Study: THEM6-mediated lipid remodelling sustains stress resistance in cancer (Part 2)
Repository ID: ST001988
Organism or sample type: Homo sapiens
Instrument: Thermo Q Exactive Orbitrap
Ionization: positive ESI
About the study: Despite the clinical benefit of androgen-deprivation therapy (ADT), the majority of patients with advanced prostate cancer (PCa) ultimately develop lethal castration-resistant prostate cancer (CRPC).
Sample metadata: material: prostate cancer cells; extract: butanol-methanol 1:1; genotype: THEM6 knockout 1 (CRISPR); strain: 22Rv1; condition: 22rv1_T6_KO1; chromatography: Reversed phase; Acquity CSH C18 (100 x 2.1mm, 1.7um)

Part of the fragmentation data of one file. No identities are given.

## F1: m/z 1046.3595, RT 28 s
# INTENSE [> 50 %]
974.5917 942.5751 731.1827 653.4116 476.6510 435.1010

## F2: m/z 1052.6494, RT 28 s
# INTENSE [> 50 %]
931.3832 919.1821 766.4832 723.4410 700.3177 577.8042

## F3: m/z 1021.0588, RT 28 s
# INTENSE [> 50 %]
1004.6494 965.6014 830.5375 820.2756 634.4042 503.3154 441.2731 438.1364 414.2685 410.6862
# MODERATE [15–50 %]
416.2662

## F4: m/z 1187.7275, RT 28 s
# INTENSE [> 50 %]
1164.2310 1119.7097 828.5312 823.6312 705.4150 603.3544 456.9359 432.1308

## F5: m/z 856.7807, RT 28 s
# INTENSE [> 50 %]
811.5000 459.2830 441.2705 415.2545
# MODERATE [15–50 %]
828.5159 784.4980 591.3752 590.3738 564.0065 547.3459 546.3403 529.3223 503.3055 485.2961

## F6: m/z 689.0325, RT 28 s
# INTENSE [> 50 %]
679.4183 591.3602 574.8219 547.3386 503.3087 485.2955 476.3036 459.2824 441.2700 440.0405 432.2768 415.2517

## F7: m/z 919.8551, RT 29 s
# INTENSE [> 50 %]
635.3917 459.2821 441.2710
# MODERATE [15–50 %]
899.5602 854.5224 810.5004 793.4721 766.4738 696.4375 573.3478 547.3378 520.3313 415.2560 414.2690

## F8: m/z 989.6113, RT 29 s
# INTENSE [> 50 %]
987.6174 986.6115
# MODERATE [15–50 %]
916.5580 872.5426 855.5320 784.4898 767.4691 679.4216 635.3882 617.3770 547.3431 502.3242 458.2913 441.2686

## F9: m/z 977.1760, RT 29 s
# INTENSE [> 50 %]
943.5914 942.5742 916.5701 899.5560 828.5137 811.4985 679.4205 591.3718 529.3232 503.3118 485.2975 459.2816 441.2718 415.2557

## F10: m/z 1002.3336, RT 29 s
# INTENSE [> 50 %]
943.5901 906.2491 854.5273 529.3234 503.3116 485.3011 458.2943 441.2730 427.1233
# MODERATE [15–50 %]
593.6661 415.2583

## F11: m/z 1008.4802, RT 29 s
# INTENSE [> 50 %]
942.5953 766.4752 533.0784 529.3246 474.2942 441.2716
# MODERATE [15–50 %]
986.5933 729.4415 644.1619 589.3644 564.1991 539.1213 467.9235

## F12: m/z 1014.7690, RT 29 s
# INTENSE [> 50 %]
986.6362 810.5142 767.4791 617.3714 503.3107 483.9336 459.2753
